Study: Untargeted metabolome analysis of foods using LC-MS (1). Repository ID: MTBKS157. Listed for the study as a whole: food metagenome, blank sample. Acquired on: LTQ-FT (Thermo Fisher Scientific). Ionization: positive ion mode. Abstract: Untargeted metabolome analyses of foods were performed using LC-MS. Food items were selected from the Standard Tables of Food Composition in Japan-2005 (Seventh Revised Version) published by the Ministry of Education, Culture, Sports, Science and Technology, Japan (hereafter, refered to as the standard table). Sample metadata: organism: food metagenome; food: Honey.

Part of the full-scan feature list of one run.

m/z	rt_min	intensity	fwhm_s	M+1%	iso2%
690.496	22.68	2.4e4	12	-	-
789.134	22.68	1.7e4	11	-	-
552.400	22.68	1.4e4	12	-	-
394.575	22.71	1.5e4	11	-	-
424.926	22.71	1.4e4	9	-	-
690.467	22.77	1.4e4	14	-	-
613.783	22.80	2.4e4	35	-	-
394.584	22.83	1.3e4	41	-	-
285.083	22.86	1.3e4	12	-	-
326.116	22.89	3.1e4	19	-	-
552.417	22.89	1.3e4	8	-	-
690.508	22.94	2.5e4	19	-	-
204.086	22.97	4.0e4	34	-	-
552.407	22.97	1.3e4	21	-	-
298.062	23.09	1.4e4	37	-	-
289.091	23.15	2.5e4	47	-	-
422.213	23.15	1.7e4	27	21	-
204.086	23.26	3.8e4	21	-	-
789.170	23.26	1.6e4	17	-	-
613.800	23.29	2.1e4	19	-	-
690.523	23.29	2.1e4	22	-	-
552.422	23.29	1.5e4	24	-	-
310.684	23.34	1.8e4	13	36	-
326.116	23.37	2.6e4	34	-	-
690.509	23.37	2.3e4	32	-	-
613.790	23.37	2.2e4	44	-	-
789.148	23.37	1.7e4	21	-	-
552.412	23.37	1.6e4	13	-	-
394.583	23.37	1.3e4	13	-	-
620.360	23.42	4.8e4	19	27	-
310.684	23.42	2.0e4	14	33	-
204.086	23.45	3.6e4	13	-	-
690.529	23.56	2.2e4	11	-	-
613.801	23.56	2.1e4	13	-	-
789.169	23.56	1.5e4	11	-	-
552.427	23.56	1.5e4	9	-	-
307.102	23.66	2.4e4	60	18	-
432.226	23.66	1.5e4	15	33	-
652.243	23.69	7.6e4	46	33	7
204.086	23.69	3.6e4	37	10	-
690.546	23.69	2.0e4	13	-	-
690.559	23.71	1.6e4	11	-	-
613.829	23.71	1.5e4	13	-	-
613.821	23.74	1.9e4	16	-	-
490.181	23.77	1.4e4	48	33	-
690.522	23.88	2.2e4	16	-	-
613.800	23.88	2.0e4	16	-	-
552.422	23.88	1.5e4	21	-	-
326.116	23.93	2.3e4	35	18	-
329.142	23.93	2.2e4	21	-	-
289.091	23.93	2.2e4	16	14	-
709.265	23.93	1.3e4	26	-	-
405.150	23.96	1.8e4	27	26	-
552.438	23.96	1.5e4	41	-	-
204.086	23.98	3.6e4	50	-	-
414.045	24.01	6.2e4	11	-	-
324.144	24.04	3.7e4	19	17	-
613.814	24.12	2.1e4	8	-	-
552.429	24.12	1.4e4	13	-	-
367.149	24.17	2.7e4	49	-	-
307.102	24.22	2.3e4	14	-	-
618.238	24.22	2.1e4	26	31	-
613.838	24.25	2.2e4	20	-	-
552.459	24.25	1.6e4	8	-	-
424.970	24.25	1.3e4	15	-	-
613.826	24.30	2.4e4	6	-	-
310.128	24.30	2.2e4	21	21	-
547.212	24.30	1.6e4	42	-	-
552.447	24.30	1.5e4	24	-	-
328.133	24.33	1.4e4	13	-	-
552.452	24.41	1.4e4	13	-	-
613.829	24.44	2.2e4	8	-	-
690.539	24.58	2.1e4	8	-	-
289.091	24.58	2.0e4	15	-	-
789.185	24.61	1.4e4	12	-	-
310.128	24.66	3.3e4	18	-	-
307.102	24.66	2.3e4	21	-	-
552.419	24.66	1.6e4	13	-	-
576.097	24.69	2.6e4	10	-	-
789.199	24.74	1.7e4	16	-	-
552.443	24.74	1.4e4	21	-	-
310.128	24.77	3.8e4	9	17	-
328.133	24.77	2.2e4	50	26	-
613.824	24.82	2.2e4	14	-	-
204.086	24.87	3.4e4	42	-	-
1381.014	24.87	1.3e4	31	-	-
345.202	24.90	2.9e4	21	16	-
307.102	24.90	2.1e4	19	-	-
529.202	24.92	7.9e4	22	26	-
289.091	24.92	1.9e4	18	-	-
613.807	24.95	3.0e4	19	-	-
789.173	24.95	2.2e4	21	-	-
424.950	24.95	1.8e4	42	-	-
460.359	24.95	1.3e4	36	-	-
690.518	24.98	2.1e4	11	-	-
166.085	25.03	2.3e4	11	-	-
394.604	25.06	1.4e4	45	-	-
613.816	25.09	2.8e4	15	-	-
690.540	25.09	2.7e4	8	-	-
289.091	25.09	1.5e4	6	25	-
492.196	25.11	1.6e4	34	-	-
166.086	25.20	4.2e4	15	-	-
690.528	25.20	3.0e4	39	-	-
552.426	25.20	2.1e4	40	-	-
289.091	25.22	1.7e4	10	-	-
556.362	25.25	2.0e4	15	-	-
394.592	25.25	1.7e4	16	-	-
307.102	25.25	1.6e4	16	-	-
424.944	25.25	1.6e4	16	-	-
1381.003	25.31	1.4e4	18	-	-
670.254	25.34	3.8e4	30	32	-
456.186	25.34	1.6e4	49	-	-
385.091	25.34	1.4e4	23	-	-
166.086	25.36	5.4e4	41	-	-
616.222	25.36	3.8e4	16	28	-
405.150	25.36	3.6e4	28	-	-
310.128	25.36	2.7e4	16	-	-
613.796	25.36	2.3e4	37	-	-
556.362	25.36	2.1e4	20	38	-
414.045	25.36	1.3e4	29	-	-
454.170	25.41	6.0e4	38	22	5
166.086	25.44	6.0e4	31	10	-
346.149	25.44	4.7e4	36	-	-
243.096	25.44	1.4e4	16	-	-
613.813	25.50	3.5e4	8	-	-
789.182	25.50	3.2e4	36	-	-
552.433	25.50	2.4e4	15	-	-
424.953	25.50	2.0e4	8	-	-
394.600	25.50	1.9e4	8	-	-
243.097	25.53	3.2e4	11	-	-
690.553	25.55	3.8e4	20	-	-
552.448	25.55	2.4e4	17	-	-
460.375	25.55	1.6e4	20	-	-
502.225	25.55	1.5e4	26	-	-
330.142	25.55	1.4e4	13	-	-
414.045	25.58	5.4e4	7	-	-
613.830	25.58	3.6e4	17	-	-
709.265	25.61	3.4e4	20	36	-
532.228	25.61	1.8e4	10	32	-
690.527	25.61	1.5e4	26	-	-
694.280	25.63	4.7e4	18	38	-
733.292	25.63	3.6e4	15	37	13
207.113	25.63	1.5e4	36	-	-
455.173	25.63	1.3e4	12	-	-
367.144	25.66	2.0e4	18	-	-
655.233	25.66	1.8e4	15	-	-
613.789	25.66	1.8e4	18	-	-
789.156	25.66	1.6e4	12	-	-
552.413	25.66	1.4e4	7	-	-
1104.838	25.66	1.3e4	21	-	-
204.086	25.69	3.2e4	23	-	-
328.142	25.69	2.5e4	32	-	-
394.606	25.69	1.7e4	26	-	-
613.819	25.72	3.8e4	18	-	-
690.546	25.72	3.8e4	10	-	-
424.958	25.72	2.1e4	18	-	-
394.604	25.72	2.0e4	28	-	-
920.710	25.72	1.9e4	18	-	-
460.368	25.72	1.8e4	15	-	-
307.102	25.72	1.7e4	24	-	-
502.220	25.72	1.5e4	21	-	-
690.537	25.75	4.3e4	31	-	-
613.809	25.75	4.2e4	15	-	-
394.597	25.75	2.6e4	11	-	-
1381.032	25.75	1.9e4	31	-	-
460.362	25.75	1.8e4	11	-	-
552.439	25.77	2.6e4	17	-	-
328.127	25.77	1.7e4	13	-	-
311.131	25.80	1.5e4	13	-	-
1381.064	25.83	1.9e4	20	-	-
394.611	25.83	1.7e4	19	-	-
920.731	25.83	1.6e4	20	-	-
832.296	25.83	1.4e4	15	60	-
414.045	25.85	4.3e4	14	-	-
328.127	25.85	2.1e4	6	-	-
424.967	25.85	1.9e4	17	-	-
613.853	25.85	1.6e4	11	-	-
329.136	25.85	1.4e4	29	-	-
655.270	25.91	6.2e4	34	41	-
289.091	25.91	1.6e4	34	-	-
328.133	25.93	5.6e4	39	-	-
1036.319	25.93	2.9e4	32	-	-
394.619	25.93	1.7e4	16	-	-
424.973	25.93	1.5e4	11	-	-
502.238	25.93	1.4e4	10	-	-
424.962	25.96	1.7e4	33	-	-
243.097	25.96	1.6e4	11	-	-
325.113	25.99	7.9e4	11	-	-
789.204	25.99	2.5e4	22	-	-
1104.866	25.99	1.4e4	20	-	-
690.533	26.01	3.4e4	5	-	-
1035.311	26.01	2.3e4	16	-	-
552.430	26.01	2.2e4	6	-	-
1006.358	26.01	1.7e4	27	64	-
1037.322	26.04	1.6e4	28	-	-
307.102	26.09	1.7e4	16	-	-
311.131	26.12	1.4e4	6	-	-
204.086	26.14	2.4e4	24	-	-
166.085	26.20	7.3e4	5	-	-
613.835	26.23	3.3e4	16	-	-
